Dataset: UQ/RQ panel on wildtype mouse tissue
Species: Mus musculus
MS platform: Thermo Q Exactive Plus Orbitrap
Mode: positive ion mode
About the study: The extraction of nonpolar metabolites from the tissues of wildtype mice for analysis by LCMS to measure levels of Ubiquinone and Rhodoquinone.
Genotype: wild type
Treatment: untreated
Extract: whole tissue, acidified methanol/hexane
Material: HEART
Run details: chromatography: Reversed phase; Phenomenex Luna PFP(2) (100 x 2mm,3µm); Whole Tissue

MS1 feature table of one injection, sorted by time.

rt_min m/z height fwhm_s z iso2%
0.01 811.610 1.6e4 5 - -
0.06 796.588 1.7e4 3 - -
0.07 817.715 1.5e4 3 - -
0.08 830.566 1.4e4 14 1 -
0.09 820.594 1.3e4 1 - -
0.09 801.692 1.3e4 2 - -
0.09 907.595 1.1e4 1 - -
0.11 870.695 1.2e4 2 - -
0.13 716.537 1.2e4 1 - -
0.13 820.588 1.2e4 18 - -
0.14 931.526 1.3e4 2 - -
0.14 902.573 1.4e4 3 - -
0.14 816.571 1.1e4 4 - -
0.15 817.717 1.4e4 5 - -
0.15 811.608 1.6e4 10 - -
0.16 864.567 1.4e4 22 - -
0.17 817.701 1.2e4 2 - -
0.19 844.671 1.6e4 1 - -
0.19 931.528 1.7e4 7 1 -
0.21 907.597 1.5e4 6 - -
0.21 781.584 1.2e4 17 - -
0.21 817.717 1.5e4 3 - -
0.25 890.580 1.5e4 15 - -
0.25 801.682 1.3e4 9 - -
0.26 817.702 1.3e4 2 - -
0.27 902.571 1.4e4 4 1 -
0.27 907.597 1.2e4 2 - -
0.27 811.609 1.4e4 2 - -
0.28 931.522 1.6e4 9 - -
0.28 902.585 1.4e4 5 - -
0.30 926.518 1.6e4 12 - -
0.31 801.683 1.4e4 4 - -
0.31 772.593 1.1e4 2 - -
0.31 845.678 1.1e4 5 - -
0.33 881.607 1.4e4 2 - -
0.33 817.704 1.5e4 1 - -
0.33 907.594 1.2e4 2 - -
0.34 902.571 1.2e4 4 1 -
0.35 811.603 1.4e4 2 - -
0.35 907.619 1.4e4 1 - -
0.39 902.584 1.6e4 1 - -
0.40 801.682 1.3e4 6 - -
0.43 907.616 1.4e4 2 - -
0.44 860.513 1.1e4 1 - -
0.44 931.534 1.7e4 6 - -
0.44 907.594 1.2e4 1 - -
0.44 890.579 1.5e4 10 - -
0.45 839.560 1.1e4 14 - -
0.46 903.576 1.1e4 2 - -
0.46 655.565 1.2e4 5 - -
0.47 770.571 2.5e4 4 - -
0.47 765.524 2.5e4 3 - -
0.47 846.616 2.1e4 5 - -
0.47 864.559 1.7e4 2 - -
0.47 912.563 1.2e4 11 - -
0.47 890.584 1.9e4 2 - -
0.47 675.497 1.9e4 4 1 -
0.47 725.519 1.7e4 5 - -
0.47 672.525 1.6e4 2 - -
0.47 773.586 1.1e4 2 - -
0.48 751.547 2.8e4 4 - -
0.48 820.594 2.6e4 4 1 38
0.48 830.560 2.3e4 4 - -
0.48 716.538 2.2e4 5 1 108
0.48 601.524 2.2e4 8 - -
0.48 785.589 2.2e4 6 - -
0.48 722.503 2.2e4 3 1 -
0.48 732.553 2.1e4 4 - -
0.48 702.541 2.0e4 3 1 58
0.48 724.531 2.0e4 4 - -
0.48 644.496 1.6e4 4 - -
0.48 740.524 1.4e4 3 - -
0.48 600.476 1.3e4 2 - -
0.48 954.787 1.2e4 2 - -
0.48 756.561 1.2e4 4 - -
0.48 620.439 2.8e4 5 1 -
0.48 772.593 2.7e4 3 1 -
0.48 678.480 2.4e4 4 1 -
0.48 634.454 2.3e4 5 1 -
0.48 928.773 2.2e4 3 1 -
0.48 902.572 2.1e4 1 - -
0.48 729.561 1.8e4 3 - -
0.48 688.522 1.6e4 3 1 -
0.48 726.533 1.5e4 3 - -
0.48 721.560 1.4e4 3 - -
0.48 876.533 1.3e4 2 - -
0.48 902.757 1.2e4 2 - -
0.48 802.675 1.2e4 3 - -
0.48 616.463 1.2e4 2 - -
0.48 660.489 1.1e4 2 - -
0.48 730.572 2.5e4 4 1 -
0.48 801.692 2.1e4 5 - -
0.48 816.566 1.8e4 6 - -
0.48 736.574 1.4e4 3 - -
0.48 892.659 1.4e4 3 1 -
0.48 800.622 1.3e4 3 - -
0.48 842.573 1.2e4 2 - -
0.48 817.459 1.2e4 2 - -
0.48 614.483 1.2e4 3 - -
0.48 642.514 1.1e4 5 - -
0.48 819.592 2.7e4 7 - -
0.48 781.585 2.2e4 3 - -
0.48 834.613 2.1e4 1 - -
0.48 652.413 1.6e4 2 - -
0.48 696.438 1.3e4 1 - -
0.48 882.599 1.1e4 6 - -
0.48 930.598 1.1e4 4 - -
0.48 701.514 1.1e4 4 - -
0.49 881.609 1.8e4 5 - -
0.49 797.583 1.5e4 4 - -
0.49 631.562 1.1e4 6 - -
0.49 608.387 2.0e4 2 1 -
0.49 907.619 1.9e4 4 - -
0.49 864.555 1.6e4 2 - -
0.49 753.555 1.1e4 2 - -
0.50 859.529 1.6e4 24 - -
0.50 890.582 1.6e4 3 - -
0.50 775.555 1.1e4 3 - -
0.51 779.567 1.3e4 3 - -
0.51 931.516 1.4e4 2 - -
0.51 943.487 1.1e4 4 - -
0.51 864.569 1.4e4 4 - -
0.52 876.547 1.2e4 4 - -
0.52 774.551 1.6e4 1 - -
0.52 730.567 1.1e4 2 - -
0.53 801.679 1.3e4 4 1 -
0.61 931.527 1.5e4 5 1 -
0.62 881.593 1.2e4 3 - -
0.62 907.604 1.2e4 1 - -
0.63 907.595 1.4e4 2 - -
0.63 858.521 1.2e4 6 - -
0.63 779.570 1.1e4 7 - -
0.63 830.562 1.2e4 1 - -
0.63 890.577 1.1e4 2 - -
0.63 864.572 1.2e4 1 - -
0.64 764.516 2.0e4 3 - -
0.64 902.573 1.6e4 4 - -
0.64 780.581 2.0e4 10 - -
0.64 748.524 1.9e4 5 1 -
0.64 881.607 1.7e4 4 - -
0.65 743.544 1.2e4 6 - -
0.65 728.560 1.4e4 6 - -
0.65 750.541 2.4e4 43 - -
0.66 716.535 1.2e4 7 - -
0.66 833.592 2.2e4 6 - -
0.66 730.568 1.2e4 10 - -
0.67 742.541 2.0e4 28 - -
0.67 817.716 1.7e4 5 - -
0.68 764.510 2.0e4 4 - -
0.68 765.528 1.3e4 7 - -
0.68 747.578 2.2e4 64 - -
0.68 870.703 1.5e4 5 - -
0.69 863.564 2.8e4 128 - -
0.69 814.669 1.8e4 31 - -
0.69 752.554 1.8e4 7 - -
0.69 674.505 2.0e4 2 1 -
0.70 680.482 1.5e4 5 - -
0.70 834.589 1.1e4 4 - -
0.70 616.184 2.2e4 2 1 41
0.70 648.200 1.3e4 2 - -
0.70 774.555 1.2e4 5 - -
0.70 610.258 2.6e4 1 - -
0.70 626.217 1.6e4 2 1 -
0.70 844.695 2.2e4 14 - -
0.70 632.228 1.5e4 2 - -
0.71 876.540 1.2e4 8 - -
0.71 780.571 1.9e4 2 - -
0.72 614.457 1.1e4 1 - -
0.72 902.584 2.0e4 6 - -
0.72 876.549 1.4e4 3 - -
0.72 928.585 1.2e4 14 1 -
0.73 692.524 2.2e4 44 1 -
0.73 680.484 2.1e4 3 1 -
0.73 870.695 1.5e4 12 - -
0.74 890.581 1.6e4 11 - -
0.75 764.510 1.4e4 3 - -
0.75 767.548 1.5e4 36 - -
0.75 858.521 1.3e4 7 - -
0.75 672.510 1.2e4 1 1 -
0.75 764.527 1.1e4 2 - -
0.75 830.532 1.2e4 2 1 -
0.76 748.539 1.3e4 2 - -
0.76 828.547 2.6e4 50 1 -
0.77 833.439 1.4e4 3 - -
0.78 817.698 1.1e4 4 - -
0.79 811.609 1.5e4 7 - -
0.79 854.569 1.3e4 25 - -
0.80 833.592 2.4e4 18 - -
0.80 817.714 1.6e4 3 - -
0.80 708.504 2.1e4 12 - -
0.80 722.505 1.1e4 9 - -
0.81 864.566 1.4e4 11 - -
0.81 870.705 1.4e4 3 - -
0.82 601.524 1.4e4 2 - -
0.82 876.541 1.2e4 3 - -
0.82 845.678 1.2e4 14 - -
0.83 931.527 1.4e4 4 - -
0.83 744.552 1.6e4 3 1 -
0.83 748.525 1.5e4 9 - -
0.83 774.558 1.1e4 2 - -
